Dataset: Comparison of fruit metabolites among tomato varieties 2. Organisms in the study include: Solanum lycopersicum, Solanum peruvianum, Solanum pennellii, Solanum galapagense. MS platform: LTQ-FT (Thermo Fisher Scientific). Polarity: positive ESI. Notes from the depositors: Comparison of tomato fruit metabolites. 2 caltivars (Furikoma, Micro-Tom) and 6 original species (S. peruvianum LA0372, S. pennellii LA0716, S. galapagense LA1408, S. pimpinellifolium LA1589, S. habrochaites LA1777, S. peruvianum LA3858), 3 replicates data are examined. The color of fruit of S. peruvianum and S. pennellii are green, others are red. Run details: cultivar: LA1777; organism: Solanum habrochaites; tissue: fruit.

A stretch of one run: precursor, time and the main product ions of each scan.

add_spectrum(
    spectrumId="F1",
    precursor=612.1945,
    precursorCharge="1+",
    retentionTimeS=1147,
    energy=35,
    mass=[196.0970,250.0429,268.0745,394.1595,397.1841,398.2446,399.2422,400.1725,430.1448,438.1896,448.2213,450.0286,451.2279,579.2981],
    intensity=[17,37,697,86,36,73,100,17,205,18,23,999,26,48]
)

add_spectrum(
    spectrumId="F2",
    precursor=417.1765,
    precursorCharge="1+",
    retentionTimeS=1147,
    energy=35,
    mass=[286.2203,343.3488,346.1723,348.9562,366.3274,367.3543,371.0882,374.9847,381.3194,385.2259,395.0020,399.2218,407.7318,409.2688],
    intensity=[337,226,350,185,266,274,258,172,558,418,217,999,310,258]
)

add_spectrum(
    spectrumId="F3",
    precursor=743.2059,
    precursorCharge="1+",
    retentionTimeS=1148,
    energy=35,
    mass=[303.1372,435.1755,464.9810,489.0983,581.2806,597.0993,607.4001,610.9149,616.8769,655.5746,661.9858,710.5092,724.5917,725.4044],
    intensity=[999,72,154,57,35,126,34,146,44,48,37,39,87,77]
)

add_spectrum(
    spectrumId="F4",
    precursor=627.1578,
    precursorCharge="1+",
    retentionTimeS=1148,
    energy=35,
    mass=[303.1134,345.0814,381.4103,399.1277,411.0717,413.2280,414.2836,415.1390,429.0640,447.1682,464.9910,594.3754,608.2395,609.2521],
    intensity=[999,33,13,12,14,19,35,10,17,44,328,12,87,47]
)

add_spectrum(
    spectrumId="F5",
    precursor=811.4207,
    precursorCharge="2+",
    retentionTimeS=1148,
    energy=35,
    mass=[666.2557,680.2770,681.0352,722.7572,728.0104,736.3269,736.9644,737.8605,788.2894,793.6270,1066.3729,1164.4744,1165.4995,1222.5564],
    intensity=[124,425,102,139,65,122,999,59,127,92,65,65,197,82]
)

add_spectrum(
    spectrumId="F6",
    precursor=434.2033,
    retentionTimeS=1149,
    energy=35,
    mass=[127.0783,145.0954,162.9950,201.0645,216.8644,219.1330,223.0644,241.0673,255.0232,259.1064,276.9467,284.9484,295.0951,424.6953],
    intensity=[87,176,269,269,144,288,81,240,598,869,291,786,999,120]
)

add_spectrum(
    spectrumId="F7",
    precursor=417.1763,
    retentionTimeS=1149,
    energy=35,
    mass=[216.2662,217.2215,237.0260,247.2755,284.2360,299.1064,310.8799,320.8801,355.2657,356.8725,369.4347,371.2580,393.4762,399.1156],
    intensity=[565,418,104,132,231,131,106,131,94,98,85,109,123,999]
)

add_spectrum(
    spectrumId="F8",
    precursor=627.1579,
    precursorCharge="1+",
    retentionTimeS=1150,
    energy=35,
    mass=[303.0982,345.1114,382.1641,413.3488,414.2997,429.2684,446.8845,464.5011,465.2017,507.2184,594.2696,608.3450,609.3290,617.8378],
    intensity=[999,29,21,29,62,18,38,54,266,15,18,106,82,15]
)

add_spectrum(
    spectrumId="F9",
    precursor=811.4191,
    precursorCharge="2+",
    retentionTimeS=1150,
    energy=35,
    mass=[666.4260,680.2443,680.9802,722.7620,728.2311,736.7646,737.4742,788.5002,794.0475,1066.5248,1164.6851,1165.5504,1166.6417,1222.5598],
    intensity=[187,528,162,120,85,999,384,208,72,92,101,195,60,81]
)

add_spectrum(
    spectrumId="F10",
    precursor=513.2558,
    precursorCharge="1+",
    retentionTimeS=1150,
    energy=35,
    mass=[321.2161,339.2272,351.2669,396.3527,431.7634,448.6722,463.0211,466.0115,467.1354,495.3514,496.3615,503.0359,504.0925,504.9921],
    intensity=[384,429,276,194,231,151,194,168,276,999,754,220,177,143]
)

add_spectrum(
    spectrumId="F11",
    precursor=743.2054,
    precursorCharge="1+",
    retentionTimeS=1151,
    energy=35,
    mass=[303.1473,465.1561,509.8608,581.4595,597.0718,608.3520,611.0075,656.1580,662.6254,668.2563,693.2652,717.9367,724.4675,725.2659],
    intensity=[999,320,136,143,231,151,200,336,170,154,164,141,254,469]
)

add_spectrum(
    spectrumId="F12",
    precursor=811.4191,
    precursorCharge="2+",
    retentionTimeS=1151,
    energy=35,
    mass=[666.1878,679.8019,680.5005,722.8403,723.6476,736.7446,737.5843,788.5284,793.2742,793.8952,1066.4747,1164.5225,1165.5637,1222.5001],
    intensity=[145,121,572,132,59,999,363,237,68,76,66,99,180,88]
)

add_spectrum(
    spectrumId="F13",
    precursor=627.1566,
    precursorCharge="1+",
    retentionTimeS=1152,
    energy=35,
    mass=[303.1669,345.0656,382.2404,395.8274,414.2612,415.3095,447.0074,465.0811,478.3964,557.4835,589.4818,608.2964,609.2814,610.3640],
    intensity=[999,20,24,21,72,31,30,675,22,18,18,161,107,19]
)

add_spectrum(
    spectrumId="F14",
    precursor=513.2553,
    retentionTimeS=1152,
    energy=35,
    mass=[163.0505,220.1321,264.9175,321.2045,339.1301,351.2656,416.1829,453.0794,463.2472,467.3431,468.1832,481.4083,495.2399,496.4228],
    intensity=[246,499,190,696,428,307,232,185,224,206,253,254,999,581]
)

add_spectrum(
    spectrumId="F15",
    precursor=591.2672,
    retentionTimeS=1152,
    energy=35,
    mass=[231.0213,341.1648,391.0660,412.7626,428.1856,429.4041,494.6589,534.4078,560.2051,567.8760,573.2357,574.2371,575.2548,582.0206],
    intensity=[297,231,157,189,270,602,194,250,188,217,999,464,249,317]
)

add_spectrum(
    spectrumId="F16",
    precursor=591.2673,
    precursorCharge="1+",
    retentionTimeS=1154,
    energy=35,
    mass=[179.1020,231.0508,257.2787,392.9582,428.8618,495.5816,499.7313,545.2210,555.7112,573.0732,573.9988,575.1620,578.4474,582.1678],
    intensity=[279,350,175,182,801,187,179,157,174,999,166,150,193,609]
)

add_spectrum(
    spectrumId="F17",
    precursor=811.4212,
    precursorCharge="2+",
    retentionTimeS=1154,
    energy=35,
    mass=[666.4399,680.2473,680.9824,722.8295,723.6185,736.7319,737.4514,788.4999,793.5727,802.1276,1066.5323,1164.5665,1165.5476,1222.4773],
    intensity=[206,543,231,166,72,999,467,260,120,79,96,114,240,107]
)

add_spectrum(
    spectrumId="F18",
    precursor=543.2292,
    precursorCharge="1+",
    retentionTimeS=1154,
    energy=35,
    mass=[165.1712,222.1202,223.1409,287.1628,293.2238,305.2004,308.2549,322.1556,323.1931,379.4057,499.2044,500.2828,525.2518,526.2128],
    intensity=[40,645,24,55,657,49,35,921,31,44,39,62,999,97]
)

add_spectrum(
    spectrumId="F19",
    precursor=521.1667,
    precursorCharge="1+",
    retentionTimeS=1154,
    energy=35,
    mass=[177.1180,323.0975,339.3004,341.2048,359.0710,415.2671,423.9439,424.9037,448.2037,485.0500,488.4763,502.5270,503.2440,504.4483],
    intensity=[42,16,19,32,999,17,17,67,20,16,19,38,69,30]
)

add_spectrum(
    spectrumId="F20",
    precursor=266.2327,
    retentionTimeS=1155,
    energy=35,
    mass=[138.1628,166.0873,167.0941,174.0890,195.1298,202.0116,223.0164,230.1055,238.0497,238.7975,248.2093,249.1401,250.9921,258.2421],
    intensity=[51,99,57,138,45,738,67,43,999,38,142,264,66,55]
)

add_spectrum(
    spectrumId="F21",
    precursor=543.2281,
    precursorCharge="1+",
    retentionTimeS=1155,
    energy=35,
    mass=[165.1528,222.1051,287.1550,293.1612,304.1841,305.0833,308.2585,322.1331,323.1424,379.2931,499.1518,500.2827,525.2344,526.2581],
    intensity=[47,603,70,738,56,40,29,940,37,55,33,41,999,83]
)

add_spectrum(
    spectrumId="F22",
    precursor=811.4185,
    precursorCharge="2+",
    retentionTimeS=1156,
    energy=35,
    mass=[666.3703,680.2034,680.9062,722.7550,728.0405,736.7453,737.4649,788.4534,793.5989,1066.4580,1164.5354,1165.5472,1166.4606,1222.4525],
    intensity=[180,483,191,109,69,999,353,251,126,75,94,186,71,87]
)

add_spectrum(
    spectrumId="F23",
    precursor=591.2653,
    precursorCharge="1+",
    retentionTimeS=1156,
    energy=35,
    mass=[179.1949,231.2923,248.9483,266.9149,301.1052,411.2051,429.0632,518.7036,521.1721,559.4221,568.7784,573.2913,577.1418,582.9488],
    intensity=[153,199,202,207,172,584,669,150,140,162,153,999,152,175]
)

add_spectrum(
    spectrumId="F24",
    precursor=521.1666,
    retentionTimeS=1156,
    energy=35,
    mass=[177.0598,340.8776,359.1512,390.3563,424.6750,425.7227,467.1519,485.4061,491.4030,502.5872,503.2524,504.5934,509.7204,512.0842],
    intensity=[40,74,999,40,101,56,23,23,24,36,96,26,23,64]
)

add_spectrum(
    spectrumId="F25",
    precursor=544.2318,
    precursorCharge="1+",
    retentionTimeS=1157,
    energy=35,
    mass=[165.1854,222.1214,223.2051,287.1422,293.2076,294.2964,304.2036,305.1877,322.1459,323.1566,500.1696,525.2455,526.2274,527.2973],
    intensity=[84,680,272,59,756,338,45,61,905,614,62,397,999,51]
)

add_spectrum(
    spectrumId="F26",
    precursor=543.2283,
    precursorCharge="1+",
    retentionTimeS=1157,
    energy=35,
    mass=[165.1246,222.1759,287.1538,293.2947,304.1313,305.2781,308.3176,322.1298,323.2157,379.2992,499.4146,500.3121,525.2000,526.3024],
    intensity=[46,661,74,694,47,63,32,999,30,29,32,31,968,58]
)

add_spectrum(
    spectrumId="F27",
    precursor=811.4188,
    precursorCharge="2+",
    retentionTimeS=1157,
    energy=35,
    mass=[666.6163,680.2640,680.9676,723.0086,736.7906,737.4781,788.3168,788.9708,794.0099,1066.4508,1164.5107,1165.5688,1166.6101,1222.5222],
    intensity=[95,473,169,169,999,279,145,65,67,57,71,195,59,78]
)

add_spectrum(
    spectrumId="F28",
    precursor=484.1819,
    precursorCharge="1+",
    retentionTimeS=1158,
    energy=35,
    mass=[156.1877,160.1581,172.2039,184.1685,202.0671,226.1441,250.1465,258.2524,268.1559,286.1838,304.1658,322.1642,448.1480,466.1833],
    intensity=[42,593,37,125,236,58,32,41,53,207,999,615,69,218]
)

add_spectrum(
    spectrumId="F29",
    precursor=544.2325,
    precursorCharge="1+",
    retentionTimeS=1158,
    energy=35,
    mass=[165.1365,222.1477,223.2386,287.0906,293.2315,294.2516,304.0539,305.1639,308.2936,322.1712,323.1846,500.2218,525.2175,526.2136],
    intensity=[51,752,190,57,732,278,42,63,62,999,446,87,447,789]
)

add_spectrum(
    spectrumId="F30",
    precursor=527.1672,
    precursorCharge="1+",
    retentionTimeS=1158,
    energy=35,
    mass=[155.1334,173.1103,174.0900,278.1536,306.0436,317.0966,318.1564,335.1189,336.2111,353.0801,498.0528,508.5886,509.2066,510.2841],
    intensity=[33,517,307,19,328,239,97,947,47,49,55,104,999,55]
)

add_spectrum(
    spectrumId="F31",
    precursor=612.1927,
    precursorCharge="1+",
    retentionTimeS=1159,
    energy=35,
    mass=[232.2073,250.1006,268.1759,398.1845,399.2799,412.1006,430.1038,450.1193],
    intensity=[11,47,228,21,26,16,655,999]
)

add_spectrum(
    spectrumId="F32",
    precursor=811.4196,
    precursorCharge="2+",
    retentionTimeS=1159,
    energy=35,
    mass=[666.2232,680.2207,680.9290,722.9743,728.3136,736.7238,737.4261,788.7166,793.8224,802.1566,1066.4554,1164.4718,1165.5414,1222.5398],
    intensity=[88,433,205,94,53,999,360,190,104,55,71,69,201,71]
)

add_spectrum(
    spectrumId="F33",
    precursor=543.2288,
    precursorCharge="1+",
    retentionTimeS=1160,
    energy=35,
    mass=[165.1460,222.1564,287.2033,293.1868,304.1378,305.1724,308.1643,322.1097,379.3000,499.1935,500.2717,510.2133,525.2070,526.3367],
    intensity=[55,589,52,725,41,56,40,899,36,39,62,37,999,89]
)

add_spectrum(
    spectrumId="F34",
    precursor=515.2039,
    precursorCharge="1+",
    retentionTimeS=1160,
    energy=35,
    mass=[160.0853,177.0573,267.0825,321.2282,336.2253,339.1802,353.1396,374.2203,450.1371,461.1290,479.1947,480.1835,497.0892,498.2484],
    intensity=[719,999,238,71,597,242,502,102,89,149,68,139,258,310]
)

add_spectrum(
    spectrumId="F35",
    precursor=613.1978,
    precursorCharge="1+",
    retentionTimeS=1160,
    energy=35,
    mass=[250.1355,251.1089,268.1217,269.2247,413.1033,430.1257,431.1716,448.2352,450.1642,451.1207],
    intensity=[40,24,167,105,20,286,581,25,309,999]
)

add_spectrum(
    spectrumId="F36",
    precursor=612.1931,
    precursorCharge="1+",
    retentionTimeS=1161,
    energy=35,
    mass=[250.0989,268.1766,286.1045,398.1931,399.3082,412.0730,430.1019,450.0862,579.2089,593.5660],
    intensity=[39,235,12,12,21,14,660,999,13,12]
)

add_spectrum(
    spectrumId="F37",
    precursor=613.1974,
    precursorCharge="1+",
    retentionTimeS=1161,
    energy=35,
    mass=[250.0175,251.1493,268.1178,269.1819,413.1253,430.1426,431.1802,448.2479,450.1245,451.0948],
    intensity=[34,31,166,94,17,298,575,19,306,999]
)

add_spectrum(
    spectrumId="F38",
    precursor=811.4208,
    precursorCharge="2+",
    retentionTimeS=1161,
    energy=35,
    mass=[666.2460,680.2238,680.9792,722.7406,728.1135,736.7590,737.5109,788.4957,793.6450,1066.4879,1164.4713,1165.4998,1166.5405,1222.5464],
    intensity=[166,538,140,130,75,999,339,190,100,78,107,208,59,82]
)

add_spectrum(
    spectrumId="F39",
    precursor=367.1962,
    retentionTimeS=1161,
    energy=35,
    mass=[187.1298,205.2014,254.8688,276.9787,286.2182,320.8371,321.8477,323.1652,331.0894,335.3568,338.7954,349.0596,351.9316,358.7608],
    intensity=[244,369,200,199,210,408,212,380,259,264,416,999,291,409]
)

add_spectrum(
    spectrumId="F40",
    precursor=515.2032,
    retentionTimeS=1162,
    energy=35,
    mass=[160.0802,177.1357,267.0680,321.2455,336.2305,339.1666,353.0281,374.1428,461.1462,462.1304,479.1111,480.2089,497.0853,498.2502],
    intensity=[572,999,270,90,604,222,405,77,144,76,108,128,226,278]
)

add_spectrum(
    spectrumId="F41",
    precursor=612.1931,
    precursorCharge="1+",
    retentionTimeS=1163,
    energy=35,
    mass=[250.1171,268.1228,286.1929,397.2892,398.2753,399.3095,412.1358,430.1030,448.3709,450.1421],
    intensity=[44,193,14,11,18,34,18,635,10,999]
)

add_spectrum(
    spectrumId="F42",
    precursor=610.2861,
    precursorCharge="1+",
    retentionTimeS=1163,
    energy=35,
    mass=[195.1115,196.2084,365.2364,366.3187,368.2098,369.3720,397.2342,398.2581,436.2471,437.1475,448.2589,449.2121,578.2582,592.3824],
    intensity=[185,68,65,93,60,99,530,999,70,140,595,939,341,130]
)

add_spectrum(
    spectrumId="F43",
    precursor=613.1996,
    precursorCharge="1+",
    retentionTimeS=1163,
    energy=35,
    mass=[250.0872,251.1351,268.0862,269.1656,286.2548,413.1951,430.1668,431.1362,448.3226,450.3067,451.1755],
    intensity=[31,36,176,126,15,21,340,630,33,399,999]
)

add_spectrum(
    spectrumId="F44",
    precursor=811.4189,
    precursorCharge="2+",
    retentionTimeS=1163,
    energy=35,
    mass=[666.4932,680.3966,723.0771,727.9791,736.9241,738.0211,788.4207,793.5789,802.2096,1066.4062,1164.6676,1165.5769,1166.6063,1222.5278],
    intensity=[104,433,115,51,999,46,179,78,39,78,70,125,59,57]
)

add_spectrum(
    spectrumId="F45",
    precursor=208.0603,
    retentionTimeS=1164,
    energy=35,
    mass=[134.1696,136.0613,146.1247,148.1349,148.9459,150.9896,152.1593,162.2058,167.0315,176.0507,180.2113,185.0431,187.0897,190.1777],
    intensity=[153,75,122,97,140,71,167,87,999,170,183,100,192,344]
)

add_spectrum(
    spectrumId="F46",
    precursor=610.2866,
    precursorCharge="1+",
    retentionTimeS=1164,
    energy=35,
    mass=[195.1049,196.1192,236.1095,366.2359,368.3289,369.2875,397.2955,398.2413,436.2274,437.2619,448.1970,449.2120,578.2054,592.3590],
    intensity=[135,74,74,139,62,105,447,999,55,153,409,966,415,95]
)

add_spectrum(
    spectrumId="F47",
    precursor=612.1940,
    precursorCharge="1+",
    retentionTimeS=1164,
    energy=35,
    mass=[250.0459,268.0476,286.1841,367.2442,397.2199,398.2418,399.3140,412.0820,430.1594,449.4854,450.1309,451.1935,579.2769,593.3411],
    intensity=[46,223,15,14,25,46,67,28,697,108,999,24,28,18]
)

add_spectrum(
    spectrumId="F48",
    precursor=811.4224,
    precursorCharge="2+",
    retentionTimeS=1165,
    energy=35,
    mass=[666.2975,679.8657,680.4972,722.7768,736.3223,737.0009,788.2715,789.1351,793.6691,1066.4895,1164.4574,1165.5239,1166.6003,1222.5212],
    intensity=[96,116,474,152,117,999,120,66,77,71,76,164,52,84]
)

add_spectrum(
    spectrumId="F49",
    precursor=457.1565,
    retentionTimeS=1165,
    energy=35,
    mass=[281.2217,295.1842,323.2861,344.7025,360.2946,374.2001,397.1981,413.2632,427.1252,429.9920,437.2085,438.9698,440.2231,443.2007],
    intensity=[832,307,408,386,372,338,405,365,387,529,376,999,470,372]
)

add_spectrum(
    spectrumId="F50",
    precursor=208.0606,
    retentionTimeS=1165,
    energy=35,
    mass=[124.0623,138.1370,145.1895,145.9872,147.1413,149.1628,152.1457,162.1419,165.9792,167.0406,176.2132,185.0707,190.1761,191.1137],
    intensity=[80,369,96,142,75,125,332,176,345,999,106,219,485,185]
)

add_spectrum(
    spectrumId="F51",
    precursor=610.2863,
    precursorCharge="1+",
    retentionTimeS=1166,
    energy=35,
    mass=[195.0462,196.1226,236.1040,366.2817,368.3332,369.2916,397.1550,398.1925,436.1116,437.2116,448.1872,449.1995,578.3055,592.3091],
    intensity=[164,60,60,120,59,101,456,999,63,118,528,965,355,61]
)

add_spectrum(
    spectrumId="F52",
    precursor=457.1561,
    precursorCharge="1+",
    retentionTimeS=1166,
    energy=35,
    mass=[225.1139,250.9779,295.0928,309.2858,322.7456,354.2969,359.3534,360.8572,411.1103,422.2077,426.3524,439.2196,440.1069,448.8582],
    intensity=[193,366,380,314,284,226,176,310,465,238,331,999,252,355]
)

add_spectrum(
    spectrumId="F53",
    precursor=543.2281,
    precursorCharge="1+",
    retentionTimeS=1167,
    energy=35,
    mass=[218.0769,236.2134,290.1274,293.1287,308.1243,467.3488,469.3406,471.2222,497.2300,499.2813,500.2744,501.2678,525.2698,526.2411],
    intensity=[27,22,45,25,158,15,36,20,34,88,153,29,999,196]
)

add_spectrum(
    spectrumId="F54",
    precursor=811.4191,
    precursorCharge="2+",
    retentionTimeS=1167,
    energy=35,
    mass=[665.8642,666.4971,680.3301,723.0237,727.9733,736.9387,788.5758,793.6218,802.0876,1066.5046,1164.6549,1165.5874,1166.5430,1222.5934],
    intensity=[41,104,439,142,66,999,182,89,57,53,71,160,39,74]
)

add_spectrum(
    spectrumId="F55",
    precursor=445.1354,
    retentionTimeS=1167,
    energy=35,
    mass=[177.0923,231.2319,261.1595,268.9339,353.1440,357.1414,365.8710,371.2555,409.0508,417.0477,421.4656,424.8232,427.2472,436.0770],
    intensity=[517,125,138,248,375,165,121,145,312,300,118,160,999,303]
)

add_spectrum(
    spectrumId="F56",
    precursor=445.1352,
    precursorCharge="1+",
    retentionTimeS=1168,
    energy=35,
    mass=[177.2122,231.0060,253.1536,268.9059,324.7834,335.1047,341.3835,352.8002,358.9656,409.4244,427.0826,427.9328,435.9226,436.8492],
    intensity=[300,51,60,239,53,119,116,376,49,153,999,69,155,72]
)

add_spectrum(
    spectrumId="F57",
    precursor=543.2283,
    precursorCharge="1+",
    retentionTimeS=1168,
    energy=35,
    mass=[218.0955,236.2105,290.1422,293.2482,308.1104,468.1652,469.2759,471.3193,497.2579,499.2722,500.2627,501.2402,525.2787,526.2519],
    intensity=[36,19,42,23,164,17,33,16,25,98,146,25,999,159]
)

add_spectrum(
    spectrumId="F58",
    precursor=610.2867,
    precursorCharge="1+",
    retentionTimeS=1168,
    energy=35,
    mass=[195.0688,196.1554,236.2347,365.1793,366.2084,368.2475,369.2202,397.2126,398.1884,437.2330,448.2169,449.2164,578.3668,592.2716],
    intensity=[141,67,68,57,132,55,82,410,999,135,491,926,295,59]
)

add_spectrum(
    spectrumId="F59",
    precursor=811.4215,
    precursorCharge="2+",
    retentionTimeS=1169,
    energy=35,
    mass=[666.2407,680.2094,680.9973,722.7835,728.4472,736.7702,737.4675,788.5070,793.6091,1066.5011,1164.5708,1165.4960,1166.4730,1222.4978],
    intensity=[142,501,152,150,63,999,349,238,103,61,84,180,69,91]
)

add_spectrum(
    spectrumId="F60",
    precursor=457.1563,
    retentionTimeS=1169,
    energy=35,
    mass=[219.1889,281.1936,295.2750,306.2054,326.1714,371.7941,396.1550,402.3811,413.3342,417.2725,421.3009,439.2467,447.7526,451.3895],
    intensity=[178,390,185,157,263,123,251,222,613,137,155,717,999,205]
)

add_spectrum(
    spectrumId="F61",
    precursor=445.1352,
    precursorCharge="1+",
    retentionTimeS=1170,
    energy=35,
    mass=[145.1234,177.1613,206.9324,268.9277,287.2010,337.1152,349.1661,353.0344,355.8615,373.1241,418.8729,427.1705,431.4378,436.3573],
    intensity=[161,999,113,284,180,164,175,506,127,118,120,902,149,391]
)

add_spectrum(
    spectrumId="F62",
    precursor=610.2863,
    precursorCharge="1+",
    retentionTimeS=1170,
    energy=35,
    mass=[195.1124,196.1315,236.0731,365.2783,366.3545,369.3024,397.2221,398.2545,436.2147,437.1708,448.2125,449.2183,578.2574,592.3519],
    intensity=[166,69,54,75,115,59,388,999,74,136,401,995,391,45]
)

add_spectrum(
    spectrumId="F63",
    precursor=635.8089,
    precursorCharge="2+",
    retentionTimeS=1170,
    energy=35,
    mass=[221.1939,397.3096,415.2494,423.2501,430.7686,471.4532,474.2215,520.2071,540.6243,545.2729,547.8530,575.6113,603.1096,617.2209],
    intensity=[646,503,680,336,207,260,631,226,345,210,345,215,452,999]
)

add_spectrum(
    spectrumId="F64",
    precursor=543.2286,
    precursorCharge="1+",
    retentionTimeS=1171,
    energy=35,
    mass=[218.0427,236.2386,290.2467,291.2495,293.2869,308.1124,469.2719,471.2149,497.3152,499.2090,500.1642,501.2057,525.2054,526.2465],
    intensity=[22,21,52,19,24,161,35,23,20,99,155,33,999,229]
)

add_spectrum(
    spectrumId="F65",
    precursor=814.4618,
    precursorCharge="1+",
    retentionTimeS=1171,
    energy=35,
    mass=[545.2786,574.3842,592.4078,634.3894,652.4545,754.4013,796.3761],
    intensity=[17,74,66,44,23,999,18]
)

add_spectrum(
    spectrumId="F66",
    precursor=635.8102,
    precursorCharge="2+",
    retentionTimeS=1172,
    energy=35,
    mass=[221.1629,395.0939,397.2929,415.3303,423.1622,474.3054,530.8663,535.6193,575.5027,587.1711,599.6165,603.2170,617.3394,618.3972],
    intensity=[600,377,626,589,316,459,228,309,999,626,268,495,530,557]
)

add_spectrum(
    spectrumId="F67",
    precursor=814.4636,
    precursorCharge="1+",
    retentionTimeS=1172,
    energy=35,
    mass=[545.3691,574.3615,592.4348,634.3808,652.5202,754.4124,796.5718],
    intensity=[21,87,75,38,23,999,17]
)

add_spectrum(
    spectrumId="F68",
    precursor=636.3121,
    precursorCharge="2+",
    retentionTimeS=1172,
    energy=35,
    mass=[370.1907,398.2607,475.1008,489.1278,524.0817,539.8947,545.7832,548.2745,554.2283,600.2195,604.2343,618.0944,620.4143,627.2463],
    intensity=[157,186,92,151,91,104,105,96,194,94,139,999,102,224]
)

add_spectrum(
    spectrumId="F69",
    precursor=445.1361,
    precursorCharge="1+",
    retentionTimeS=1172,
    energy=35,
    mass=[176.9883,209.0890,233.2568,268.7431,341.3009,342.0925,353.1249,369.8490,387.0860,399.1833,404.7682,417.4425,427.3217,435.7837],
    intensity=[208,267,218,428,207,200,577,157,391,235,117,316,999,185]
)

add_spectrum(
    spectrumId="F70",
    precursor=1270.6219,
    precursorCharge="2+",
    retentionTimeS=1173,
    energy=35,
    mass=[592.4530,754.4788,1030.4431,1048.4547,1078.3585,1090.3604,1108.4812,1210.4390,1252.4907],
    intensity=[52,38,58,82,13,23,23,999,25]
)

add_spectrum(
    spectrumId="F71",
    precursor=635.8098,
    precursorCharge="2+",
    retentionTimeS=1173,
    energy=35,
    mass=[221.0468,370.1677,395.2006,397.2843,415.1596,423.2715,473.6888,554.2081,575.4945,576.3746,578.9499,603.1858,617.2119,618.2155],
    intensity=[559,460,351,602,336,592,580,432,909,287,392,554,880,999]
)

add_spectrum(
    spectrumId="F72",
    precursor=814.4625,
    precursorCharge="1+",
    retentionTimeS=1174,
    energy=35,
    mass=[545.3760,574.3973,592.4669,634.3726,652.4588,754.3780,796.5038],
    intensity=[21,73,65,44,27,999,18]
)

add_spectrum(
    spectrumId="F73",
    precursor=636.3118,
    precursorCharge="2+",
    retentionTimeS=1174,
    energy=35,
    mass=[276.2624,370.1669,388.0979,393.3585,469.8196,489.1372,576.4504,582.0727,592.3271,604.3479,613.8251,618.1533,619.5332,627.0789],
    intensity=[180,382,219,111,180,121,146,118,158,132,111,999,138,204]
)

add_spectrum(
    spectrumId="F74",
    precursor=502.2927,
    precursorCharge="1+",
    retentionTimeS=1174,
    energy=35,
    mass=[179.0973,236.1113,237.1538,250.1080,267.2975,306.2190,307.3041,324.2207,484.3216,485.2986],
    intensity=[53,999,13,73,25,10,37,28,73,245]
)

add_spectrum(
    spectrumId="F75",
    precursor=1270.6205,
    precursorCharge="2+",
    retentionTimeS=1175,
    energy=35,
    mass=[412.3312,592.3708,754.4415,1030.4113,1048.5251,1090.3652,1108.4598,1210.4268,1252.5286],
    intensity=[10,42,30,50,90,22,24,999,31]
)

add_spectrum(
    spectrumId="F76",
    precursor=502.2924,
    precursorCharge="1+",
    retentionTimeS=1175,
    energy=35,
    mass=[179.0840,236.1128,250.1576,267.2491,306.2537,307.3026,324.3192,484.3741,485.3730],
    intensity=[65,999,69,23,12,33,23,88,226]
)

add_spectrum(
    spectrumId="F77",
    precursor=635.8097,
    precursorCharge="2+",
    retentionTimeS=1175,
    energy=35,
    mass=[221.1777,276.1609,370.1080,388.1894,397.3553,415.2209,474.3603,545.5051,582.0700,600.1788,603.3543,613.5613,617.2563,618.2081],
    intensity=[512,277,999,446,365,573,205,190,288,197,276,186,338,938]
)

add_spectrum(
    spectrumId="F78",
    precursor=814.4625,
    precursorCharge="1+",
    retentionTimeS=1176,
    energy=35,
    mass=[545.3433,574.3246,592.4843,634.3506,652.4705,754.3843,796.3986],
    intensity=[19,80,64,31,24,999,19]
)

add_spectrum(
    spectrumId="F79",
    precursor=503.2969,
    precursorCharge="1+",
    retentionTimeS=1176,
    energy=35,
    mass=[179.1049,180.1582,235.1187,236.1422,237.1750,250.1544,251.2707,267.1614,268.2745,307.2640,308.3047,325.3343,485.5125,486.3275],
    intensity=[73,55,18,999,858,63,62,32,28,42,40,34,210,384]
)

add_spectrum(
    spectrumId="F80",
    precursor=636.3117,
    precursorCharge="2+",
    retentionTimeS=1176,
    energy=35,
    mass=[276.2029,334.1803,370.0516,388.1907,424.2509,519.4048,537.7391,540.5300,564.2778,582.1138,589.6817,600.2177,604.3525,618.1826],
    intensity=[335,44,732,347,45,67,47,79,69,124,81,165,109,999]
)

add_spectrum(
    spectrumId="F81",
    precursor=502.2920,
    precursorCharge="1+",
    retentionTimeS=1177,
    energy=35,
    mass=[179.0017,236.1436,250.1767,267.1564,306.2859,307.2248,324.1626,484.2985,485.2658,486.2792],
    intensity=[63,999,77,28,10,35,34,84,247,13]
)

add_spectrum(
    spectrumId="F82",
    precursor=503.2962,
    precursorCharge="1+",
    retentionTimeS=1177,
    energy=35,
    mass=[179.0704,180.2151,236.1570,237.1944,250.2618,251.2681,267.1896,268.2714,307.2032,308.3325,325.3974,485.3184,486.2744,487.1574],
    intensity=[89,34,999,993,62,75,21,22,29,40,43,163,467,21]
)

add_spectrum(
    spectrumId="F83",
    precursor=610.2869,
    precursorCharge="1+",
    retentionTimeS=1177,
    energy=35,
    mass=[195.0582,236.1349,365.2484,366.1807,368.2247,369.2761,397.2436,398.3105,436.1531,437.1440,448.2267,449.2632,578.2005,592.3666],
    intensity=[152,66,62,118,59,106,502,999,80,138,465,999,430,81]
)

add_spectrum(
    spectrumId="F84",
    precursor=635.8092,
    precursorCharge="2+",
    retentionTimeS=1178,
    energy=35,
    mass=[221.0917,246.9644,276.1141,370.1509,387.8970,395.3510,397.2520,415.2795,474.3752,582.0435,587.4586,603.1277,617.1769,618.1476],
    intensity=[170,91,143,758,312,115,253,155,176,127,105,152,235,999]
)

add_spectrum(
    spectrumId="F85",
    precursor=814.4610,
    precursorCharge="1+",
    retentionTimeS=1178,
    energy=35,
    mass=[545.3630,574.3121,592.5327,634.3624,652.4405,754.3776,796.4011],
    intensity=[16,84,74,39,30,999,24]
)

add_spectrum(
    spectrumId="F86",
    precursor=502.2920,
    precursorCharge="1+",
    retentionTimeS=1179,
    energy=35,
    mass=[179.1422,236.1460,237.1507,250.1926,267.1838,307.2751,324.2694,484.2184,485.2753,486.3963],
    intensity=[66,999,14,72,19,39,22,91,222,11]
)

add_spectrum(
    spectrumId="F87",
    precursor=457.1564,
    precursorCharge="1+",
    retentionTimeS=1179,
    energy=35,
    mass=[205.2389,231.1089,277.2113,295.1302,309.1050,315.2648,324.8961,359.1717,413.0104,421.2298,425.0811,439.2070,440.1008,448.0421],
    intensity=[160,53,68,101,76,97,260,56,215,171,66,999,61,61]
)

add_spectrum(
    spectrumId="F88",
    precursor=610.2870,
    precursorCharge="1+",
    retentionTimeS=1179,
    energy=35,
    mass=[195.1071,196.1022,236.1427,365.2562,366.2899,369.2917,397.1979,398.2161,436.1950,437.1557,448.1609,449.1875,578.3007,592.2820],
    intensity=[135,63,52,70,115,97,470,999,73,131,496,923,365,53]
)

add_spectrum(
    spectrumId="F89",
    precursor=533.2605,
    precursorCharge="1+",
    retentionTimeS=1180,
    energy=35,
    mass=[191.1476,209.0651,323.2362,340.9198,352.3947,353.1467,370.9466,437.1286,474.6985,501.2709,514.2206,515.1428,523.9946,524.7863],
    intensity=[188,637,93,466,63,93,999,112,64,119,83,168,77,70]
)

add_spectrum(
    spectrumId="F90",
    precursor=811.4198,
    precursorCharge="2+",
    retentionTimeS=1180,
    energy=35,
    mass=[666.2234,666.9916,680.2643,680.9910,722.7949,728.3150,736.7175,737.3749,788.5306,794.1029,1066.4321,1164.4973,1165.4622,1222.5667],
    intensity=[149,67,526,147,177,72,999,351,283,78,90,89,209,86]
)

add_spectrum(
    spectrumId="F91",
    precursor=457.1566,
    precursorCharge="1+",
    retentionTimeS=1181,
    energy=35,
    mass=[204.7872,223.1083,241.2372,295.0378,325.0198,351.2722,366.2489,367.2078,386.4107,413.2356,421.0105,425.2646,439.0971,439.9168],
    intensity=[68,102,90,261,327,92,84,170,104,149,185,269,999,75]
)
